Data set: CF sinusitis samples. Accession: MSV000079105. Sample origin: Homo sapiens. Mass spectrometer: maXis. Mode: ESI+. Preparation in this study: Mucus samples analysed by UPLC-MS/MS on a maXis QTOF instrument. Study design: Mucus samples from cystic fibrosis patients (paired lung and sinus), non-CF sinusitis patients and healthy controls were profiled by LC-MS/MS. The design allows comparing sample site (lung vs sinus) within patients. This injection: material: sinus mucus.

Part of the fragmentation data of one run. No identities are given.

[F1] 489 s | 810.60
mz: 184.08 262.91 810.59 657.70 293.22 410.88 230.02 277.19 695.75 181.08 209.01 554.25 608.82 553.26 125.00 297.10 549.79 612.76 185.08 430.83 208.00 629.56 104.11 337.28 530.78 473.16 606.57 726.70
rel. int.: 100 23 23 19 17 17 16 14 14 13 13 13 13 12 12 12 11 11 11 11 11 11 10 10 10 10 10 10

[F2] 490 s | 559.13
mz: 559.13 301.21 302.22 339.51 241.07 240.92 220.95 348.90 300.71 516.16 431.16 321.21 134.07 288.94 559.38 135.08 382.84 389.32 401.19 493.14 526.27 175.13 475.31 549.07 303.89 398.88 482.01 490.35
rel. int.: 100 54 26 19 14 13 13 12 12 12 12 11 11 11 11 10 10 10 10 10 10 10 10 10 9 9 9 9

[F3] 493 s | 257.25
mz: 134.94 200.93 209.96 109.10 198.92 108.09 170.97 93.07 136.94 146.07 111.08 123.01 254.95 118.01 216.94 152.95 248.94 237.86 236.94 190.91 116.93 121.10 124.59
rel. int.: 100 79 59 42 42 41 40 38 36 32 31 31 31 29 29 28 27 26 23 22 21 17 14

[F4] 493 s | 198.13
mz: 174.97 158.97 122.95 138.95 156.97 118.93 109.10 134.94 176.97 170.96 117.93 158.16 120.96 140.96 116.00 167.08
rel. int.: 100 39 33 31 29 28 27 25 25 23 21 21 21 21 16 13

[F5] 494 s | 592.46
mz: 331.22 313.20 295.19 526.90 252.90 184.07 408.83 341.32 592.46 278.90 344.21 475.12 234.17 288.91 235.14 321.90 123.12 589.43 592.41 236.17 317.18 350.88 250.94 443.19 295.89 314.21 316.22 548.44
rel. int.: 100 92 68 40 37 35 35 34 34 33 33 33 32 32 31 31 31 30 30 29 29 29 28 28 27 27 27 27

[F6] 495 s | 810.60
mz: 184.07 381.30 810.60 185.07 382.30 186.08 455.32 337.28 125.00 91.07 207.99 507.37 407.89 450.81 561.23 449.31 455.72 453.36 391.85 545.35 73.16 192.31 381.35 558.84 713.43 185.11 337.53 507.95
rel. int.: 100 30 15 15 9 7 7 6 6 6 6 5 5 5 5 5 5 5 5 5 5 4 4 4 4 4 4 4

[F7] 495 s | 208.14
mz: 149.01 131.00 176.10 129.09 95.09 128.99 153.02 119.02 194.91 142.10 107.53 126.99 98.98 112.99 208.10 176.99 186.97 191.15 100.99 195.07 167.02 101.76 109.10 137.43 167.38
rel. int.: 100 84 71 68 60 57 57 50 50 50 47 46 45 45 35 34 32 32 31 28 21 19 16 15 5

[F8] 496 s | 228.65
mz: 131.00 149.01 134.04 133.00 130.04 133.09 171.09 160.03 98.97 213.09 167.02 201.64 132.00 154.91 149.19
rel. int.: 100 52 30 27 23 23 23 21 20 20 18 17 16 13 5

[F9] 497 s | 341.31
mz: 341.24 341.31 109.10 103.08 149.01 339.22 153.13 135.12 327.23 140.11 197.08 218.92 125.09 139.10 323.23 302.13 321.21 242.92 174.98 109.27 123.12 126.10 289.94 109.99 109.24 252.95 215.20 103.15
rel. int.: 100 62 56 48 43 38 38 35 35 33 33 31 30 30 29 28 27 25 24 23 23 23 22 18 17 16 13 12

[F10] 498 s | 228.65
mz: 112.99 131.00 158.96 209.16 116.95 201.14 227.09 185.11 174.07 212.13 115.96 149.01 123.12 158.05 97.99 186.96
rel. int.: 100 89 75 57 55 55 54 53 51 51 45 45 44 41 39 35

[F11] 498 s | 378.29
mz: 112.03 245.16 223.05 112.53 341.24 245.66 359.25 149.01 111.12 123.12 378.29 268.27 321.21 339.22 183.11 323.23 114.03 119.02 109.10 131.00 135.01 240.93 123.04 208.64 99.98 132.54 287.30 179.15
rel. int.: 100 55 38 31 28 27 18 13 12 12 12 12 9 9 9 9 9 9 8 8 8 8 8 8 8 8 8 8

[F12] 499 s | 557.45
mz: 378.29 378.80 430.22 378.36 288.91 245.16 246.17 370.17 459.55 506.37 379.30 557.15 265.25 398.81 443.18 393.26 422.79 517.17 529.26 519.15 245.66 314.22 351.23 404.91 413.29 557.30 381.30 327.24
rel. int.: 100 58 30 28 25 25 24 23 23 22 21 21 20 20 20 19 19 19 19 18 18 18 18 18 18 18 17 17

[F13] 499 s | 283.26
mz: 107.09 93.07 121.13 172.18 177.17 91.05 137.12 183.07 111.09 125.09 95.09 131.00 260.93 101.50 135.12 149.13 97.06 161.10 121.10 163.58 163.15 135.20 59.40
rel. int.: 100 83 49 49 47 46 46 42 38 38 38 37 35 35 35 32 31 31 30 28 27 23 4

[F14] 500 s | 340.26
mz: 131.00 95.08 269.62 139.11 137.14 338.17 125.10 123.12 121.06 214.92 293.14 277.41 240.16 314.21 321.22 324.34 103.07 281.25 126.06 266.26 197.08 280.95 131.11 285.28 340.41 166.16 340.29 194.91
rel. int.: 100 46 41 39 37 36 35 31 30 30 30 29 26 26 26 26 26 25 25 24 22 22 22 21 20 19 19 19

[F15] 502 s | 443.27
mz: 341.24 359.25 323.23 342.24 324.23 131.00 382.30 137.02 441.32 344.22 361.64 184.01 406.28 283.12 360.25 97.10 357.87 341.42 321.20 201.18 359.29 389.29 425.25 284.24 112.99 340.73 209.07 95.09
rel. int.: 100 70 65 28 23 15 11 11 10 9 9 9 8 8 8 8 8 8 7 7 7 7 7 7 7 7 6 6

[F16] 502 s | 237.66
mz: 131.00 149.01 112.99 167.03 98.98 135.96 103.02 213.95 181.02 109.10 172.97 142.03 97.10 204.66 133.10 123.12 150.01 111.12 131.72 151.07 132.68 113.06 128.17 150.99 95.16 95.77 104.67
rel. int.: 100 68 29 22 17 11 11 11 10 9 9 9 8 8 8 7 7 7 5 5 4 4 4 4 3 3 3

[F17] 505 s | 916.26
mz: 557.45 557.95 558.45 378.29 378.79 557.29 381.30 558.96 560.43 559.03 559.44 559.94 557.86 534.25 198.98 398.80 538.83 558.39 379.30 557.78 560.93 353.18 380.31 555.30 558.33 558.78 197.97 507.25
rel. int.: 100 96 33 26 10 6 6 5 4 4 4 4 4 3 3 3 3 3 3 3 3 3 3 3 3 3 3 3

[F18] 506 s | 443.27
mz: 341.24 323.23 359.25 360.25 324.24 342.24 360.12 345.85 361.26 177.01 335.88 347.22 131.00 313.21 112.99 362.26 377.27 335.23 377.14 429.68 285.68 311.29 137.03 343.24 195.02 443.30 441.32 323.35
rel. int.: 100 80 67 19 16 14 11 10 10 9 9 9 8 8 8 8 8 8 8 8 8 8 8 8 7 7 7 7

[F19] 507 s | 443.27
mz: 341.24 359.25 323.23 342.25 360.25 273.14 443.24 125.13 341.39 112.99 295.16 361.25 109.10 324.23 344.86 273.40 155.04 392.30 443.34 336.76 344.24 193.08 357.25 354.80 443.28 363.07 397.27 131.00
rel. int.: 100 76 52 30 19 16 15 14 13 13 13 13 12 12 12 11 11 11 11 11 11 10 10 10 10 10 10 10

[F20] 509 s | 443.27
mz: 341.24 342.24 359.25 323.23 360.26 109.10 152.07 443.36 210.97 131.01 158.97 123.12 159.03 323.00 135.00 125.02 339.21 345.23 371.17 247.13 324.23 328.25 246.22 334.22 441.33 258.95 377.26 332.23
rel. int.: 100 66 55 53 45 42 37 35 34 33 33 30 30 29 28 27 27 26 26 24 24 23 23 20 19 19 19 18

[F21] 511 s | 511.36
mz: 511.36 227.09 254.29 344.91 447.24 511.27 358.15 391.21 163.02 409.23 410.24 163.08 511.56 192.15 341.22 509.32 176.06 240.92 359.24 392.21 417.88 451.27 482.84 492.57 419.25 436.52 509.25 408.12
rel. int.: 100 6 6 6 6 6 5 5 5 5 5 5 5 5 4 4 4 4 4 4 4 4 4 4 4 4 4 4

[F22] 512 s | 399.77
mz: 339.22 321.20 322.22 340.22 289.66 315.23 283.69 245.16 136.01 220.94 258.63 332.15 112.03 295.19 357.23 342.38 342.24 123.12 310.20 378.79 397.34 215.10 271.66 374.27 158.96 331.23 351.16 325.21
rel. int.: 100 45 37 37 33 31 30 29 29 29 28 28 27 27 26 26 25 25 25 24 24 24 24 23 22 22 22 21

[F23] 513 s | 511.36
mz: 511.36 107.96 484.85 511.56 331.24 419.24 290.63 135.00 325.87 326.86 300.90 445.86 220.93 273.94 466.28 240.91 359.30 432.25 400.85 478.33 221.12 371.81 354.89 307.15 333.27 341.23 148.09 344.86
rel. int.: 100 27 21 21 21 20 20 19 19 18 17 17 17 17 17 16 16 16 15 15 14 14 13 13 12 12 12 11

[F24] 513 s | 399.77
mz: 339.22 321.21 357.23 271.64 129.99 397.34 313.21 332.89 341.25 374.28 280.65 325.24 197.05 378.78 338.86 295.20 360.32 244.09 262.92 269.13 223.18 282.90 286.92 289.15 340.23 301.13 264.96 320.20
rel. int.: 100 83 83 60 59 55 53 53 53 50 49 49 46 46 45 43 43 39 39 38 37 37 37 37 37 36 34 34

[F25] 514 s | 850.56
mz: 782.57 783.57 599.52 184.08 550.78 758.47 304.98 649.78 848.66 723.47 630.63 693.27 723.51 784.57 185.07 756.55 804.54 397.32 619.82 600.53 783.18 491.33 683.93 741.79 530.79 609.16 660.28 578.91
rel. int.: 100 60 58 56 28 27 26 26 26 25 24 23 23 23 21 21 21 20 20 19 19 19 19 19 19 19 18 17

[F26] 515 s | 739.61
mz: 381.30 184.07 305.86 382.30 600.77 736.58 186.07 158.13 226.96 146.99 383.30 708.45 385.23 398.86 223.09 646.90 125.00 490.81 546.37 723.50 395.87 266.01 520.24 430.27 610.80 680.52 185.08 380.60
rel. int.: 100 81 18 15 15 14 12 12 12 11 11 11 11 11 11 11 10 10 10 10 10 10 10 9 9 9 9 9

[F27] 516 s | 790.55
mz: 184.07 790.54 226.95 606.55 637.24 690.26 125.00 649.53 363.95 565.81 734.53 158.97 787.01 369.18 605.56 95.09 104.11 787.53 504.67 405.94 731.51 790.46 682.94 782.57 558.81 677.30 600.93 723.47
rel. int.: 100 64 60 42 38 36 34 34 34 33 33 31 30 30 30 29 29 29 28 27 27 27 27 27 26 25 25 24

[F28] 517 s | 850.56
mz: 782.57 184.08 783.57 723.51 784.57 848.66 710.74 637.73 724.51 702.77 789.58 508.89 519.14 662.75 511.38 600.53 601.51 725.50 258.90 830.19 839.05 365.26 756.57 129.99 846.60 787.30 599.51 791.60
rel. int.: 100 97 74 43 38 28 25 25 25 24 24 22 22 22 21 21 21 21 20 19 19 19 19 18 18 18 17 17

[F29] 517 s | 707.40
mz: 184.07 707.39 130.98 481.84 156.95 186.09 501.29 593.79 491.45 381.31 350.28 459.85 438.20 330.88 546.40 646.02 300.89 479.85 627.48 185.08 226.96 518.32 308.92 348.26 348.30 588.74 618.83 625.11
rel. int.: 100 39 38 32 32 32 31 28 27 27 26 24 22 22 22 22 21 21 21 20 20 19 19 19 18 18 18 18

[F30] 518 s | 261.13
mz: 131.00 236.95 178.99 192.96 248.12 172.11 132.26 261.08 131.79
rel. int.: 100 43 42 40 37 21 17 17 7

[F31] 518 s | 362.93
mz: 158.97 300.89 226.95 228.08 340.04 162.94 226.08 123.06 304.08 292.90 363.16 363.24 360.34 363.19 135.05 167.01 361.24 222.19 361.31 249.18 361.16 278.91 363.27 54.71
rel. int.: 100 72 71 46 44 41 40 38 37 35 35 35 34 32 32 27 27 26 26 24 23 20 19 9

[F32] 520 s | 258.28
mz: 131.00 218.95 199.92 244.11 198.93 236.94 234.94 112.98 175.06 106.08 97.84 241.80
rel. int.: 100 52 46 46 42 42 36 31 29 13 5 5

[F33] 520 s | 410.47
mz: 410.47 191.49 249.12 221.15 122.06 315.26 242.28 158.56 370.88 184.07 209.08 360.26 276.91 162.95 371.16 343.20 139.99 297.20 361.22 187.14 363.22 190.13 353.88 410.28 370.16 322.21 314.22 339.22
rel. int.: 100 13 11 11 11 10 10 10 10 10 10 9 9 8 8 8 7 7 7 7 7 6 6 6 6 6 6 5

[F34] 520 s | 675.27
mz: 184.07 158.96 512.75 523.19 642.43 642.93 541.41 650.42 675.25 559.79 200.95 226.95 321.20 331.90 385.23 390.86 289.19 673.35 352.95 460.99 638.76 675.49 598.83 336.92 673.40 543.82 567.83 536.86
rel. int.: 100 51 47 46 46 42 40 39 38 37 36 36 35 35 35 35 32 32 31 30 30 28 28 27 24 24 24 23

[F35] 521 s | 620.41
mz: 620.40 127.08 617.48 226.95 618.47 439.30 289.15 538.78 505.87 564.38 346.89 584.38 485.89 435.90 551.84 343.18 470.80 502.84 591.11 356.92 447.39 208.95 620.52 620.35 561.30 261.17 350.90 401.26
rel. int.: 100 32 28 27 26 25 25 25 25 24 24 23 22 21 21 21 20 20 20 20 20 19 18 17 17 16 16 16

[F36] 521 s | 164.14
mz: 135.10 134.10 164.14 149.12 121.07 148.11 146.10 91.05 130.06 107.07 164.16 135.37 135.54 148.29
rel. int.: 100 80 53 47 45 41 38 31 31 25 16 14 14 14

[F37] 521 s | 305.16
mz: 305.17 248.91 200.92 136.94 279.93
rel. int.: 100 54 34 31 29

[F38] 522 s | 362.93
mz: 158.97 300.89 226.95 363.24 247.91 109.10 303.19 353.75 282.87 363.29 200.95 361.24 261.87 201.13 316.13 363.20 301.89 360.01 296.17 319.18 160.97 235.09 242.05 358.05 320.91 360.37 361.32 346.21
rel. int.: 100 57 51 29 29 28 28 27 24 24 23 22 22 21 21 21 20 20 19 19 18 18 18 18 17 17 16 12

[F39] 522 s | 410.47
mz: 410.47 159.20 214.25 186.22 157.53 163.02 242.92 321.21 281.30 319.20 185.21 187.23 324.86 401.12 410.31 410.58 340.91 242.28 291.18 343.20 367.26 140.96 172.99 404.22 331.22 371.16 242.06 410.41
rel. int.: 100 8 7 7 7 7 6 6 6 6 6 6 6 6 5 5 5 5 5 5 5 5 5 4 4 4 4 4

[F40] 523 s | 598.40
mz: 598.40 502.81 295.11 239.12 265.97 400.28 377.20 460.87 185.12 466.24 392.88 409.34 469.94 222.91 226.96 390.82 529.79 553.21 596.40 324.89 439.86 501.79 598.64 596.58 387.30 528.36 419.23 536.78
rel. int.: 100 27 27 27 27 25 25 24 24 23 21 21 20 20 20 20 20 20 19 19 18 18 18 18 17 16 16 15

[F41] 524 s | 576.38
mz: 576.39 158.97 514.79 465.25 219.11 420.29 574.45 559.47 513.48 504.35 437.86 227.95 419.24 356.89 414.84 415.86 207.10 304.90 321.21 200.95 478.35 438.84 362.28 482.83 492.19 344.92 422.82 372.89
rel. int.: 100 31 29 28 28 25 25 25 24 23 22 21 21 20 20 20 19 19 19 18 18 17 16 16 16 15 14 14

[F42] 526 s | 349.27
mz: 349.18 252.06 264.90 250.66
rel. int.: 100 34 26 4

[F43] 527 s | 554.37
mz: 554.37 226.95 332.15 336.93 137.06 380.76 418.89 489.42 200.95 195.99 425.35 216.92 233.15 430.82 226.12 323.29 193.08 266.11 389.98 132.66 267.27 374.89 538.78 407.21 488.85 265.97 411.85 518.81
rel. int.: 100 38 34 28 28 28 26 26 25 25 24 23 23 23 22 21 21 21 21 18 18 17 16 15 15 14 14 14

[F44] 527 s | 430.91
mz: 158.96 313.22 340.87 419.25 273.15 373.39 163.01 321.21 322.86 429.32 339.22 159.97 316.85 357.21 305.09 155.98 295.20 284.18 372.36 137.06 412.32 175.23 405.17 302.89 226.95 323.23 278.90
rel. int.: 100 61 54 51 49 49 47 47 47 46 45 41 40 40 39 38 37 35 33 32 31 29 26 22 20 19 14

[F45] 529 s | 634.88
mz: 633.15 430.91 362.93 635.15 226.95 294.94 464.84 458.87 303.15 280.91 273.14 598.41 321.09 508.79 544.79 465.21 228.96 550.77 598.92 526.82 277.19 286.13 381.20 363.92 364.92 496.16 566.90 411.88
rel. int.: 100 77 73 66 60 54 35 30 27 27 26 26 25 25 25 25 24 24 23 21 21 21 21 20 20 20 20 20

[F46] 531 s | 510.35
mz: 510.35 510.57 329.24 226.96 331.26 330.25 508.32 311.13 228.07 339.20 315.92 415.85 348.78 391.23 306.89 341.23 427.24 344.91 269.10 508.31 373.24 331.34 288.93 389.32 510.51 445.23 398.88 425.19
rel. int.: 100 93 22 21 20 17 17 15 15 15 15 15 14 13 13 13 13 13 12 12 12 11 11 11 10 10 8 8

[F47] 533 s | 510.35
mz: 510.56 507.36 510.35 360.24 483.30 477.30 325.25 410.88 508.53 326.87 261.10 510.17 329.25 339.87 132.99 377.26 258.90 365.89 472.11 443.21 238.95 507.30 341.24 336.77 418.83 506.41 497.29 375.94
rel. int.: 100 43 41 30 29 27 26 26 23 22 21 21 21 21 20 20 19 18 18 17 16 14 14 13 12 12 12 10

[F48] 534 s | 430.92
mz: 158.97 226.95 159.97 363.16 339.23 415.23 131.96 300.89 322.88 331.21 90.98 387.27 420.27 371.29 428.42 372.36 257.98 365.25 174.98 360.47
rel. int.: 100 53 30 26 25 24 23 23 22 22 22 21 21 19 19 19 18 11 9 5

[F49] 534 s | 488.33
mz: 488.33 485.38 237.11 109.10 350.22 194.94 122.09 226.96 211.10 423.31 312.89 445.21 444.32 227.95 308.90 485.24 486.24 330.90 486.50 488.22 359.24 375.32 451.32 240.92 158.97 247.20 343.34 482.95
rel. int.: 100 62 56 45 45 42 42 41 39 38 37 37 36 36 36 34 33 30 30 30 29 29 29 28 25 23 18 18

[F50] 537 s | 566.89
mz: 226.95 158.97 430.86 322.87 344.84 364.84 565.36 390.86 268.26 282.17 151.15 315.91 532.35 532.87 172.10 346.88 300.90 98.07 520.31 563.41 294.94 566.63 295.14 529.30 228.16 230.61 560.21 544.76
rel. int.: 100 82 35 34 34 33 31 30 29 26 26 24 23 23 22 20 19 17 17 17 16 15 15 14 12 11 11 10

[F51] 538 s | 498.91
mz: 226.95 158.96 348.34 128.15 293.13 298.93 397.17 499.25 260.35 324.89 459.20 227.95 465.26 292.92 362.93 460.35 456.13 497.32 363.86 457.13 400.84 489.69 227.43 329.14 391.62 227.49 227.35 227.13
rel. int.: 100 32 16 15 15 14 14 14 13 13 13 11 10 10 9 9 9 9 9 9 8 8 7 6 6 6 6 5
